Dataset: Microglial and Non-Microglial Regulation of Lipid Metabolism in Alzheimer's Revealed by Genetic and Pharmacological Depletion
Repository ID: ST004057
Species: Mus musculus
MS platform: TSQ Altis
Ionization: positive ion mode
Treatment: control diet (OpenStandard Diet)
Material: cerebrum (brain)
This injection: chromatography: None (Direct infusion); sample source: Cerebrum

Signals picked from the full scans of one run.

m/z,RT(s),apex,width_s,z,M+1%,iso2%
315.1,27,3.6e5,4,1,24,-
423.2,27,1.9e5,5,-,-,-
284.1,27,1.3e5,4,-,-,-
329.1,27,1.2e5,5,-,-,-
446.1,27,1.1e5,4,-,-,-
559.2,27,9.0e4,4,-,-,-
150.1,27,8.3e4,4,-,-,-
473.2,27,7.8e4,4,-,-,-
527.3,27,7.3e4,4,-,-,-
386.3,27,7.2e4,4,-,-,-
528.0,27,5.8e4,3,-,-,-
422.3,27,5.8e4,5,-,-,-
555.3,27,4.2e4,4,-,-,-
412.1,27,3.2e4,9,-,-,-
512.5,27,2.3e4,5,-,-,-
585.7,27,1.7e4,5,-,-,-
159.9,27,9.9e3,5,-,-,-
262.0,28,2.8e5,4,-,-,-
226.0,28,1.6e5,4,-,-,-
471.2,28,1.4e5,4,1,32,-
470.3,28,1.2e5,4,-,-,-
558.1,28,8.5e4,4,-,-,-
297.1,28,6.5e4,5,-,-,-
417.1,28,4.3e4,5,-,-,-
452.3,28,2.6e4,5,-,-,-
265.0,29,3.0e5,4,-,-,-
405.2,29,2.1e5,4,-,-,-
382.2,29,2.0e5,3,-,-,-
312.2,29,1.5e5,4,-,-,-
313.1,29,1.4e5,4,-,-,-
264.1,29,9.8e4,4,-,-,-
248.0,29,5.4e4,4,-,-,-
533.3,29,4.8e4,4,-,-,-
475.1,29,3.1e4,4,-,-,-
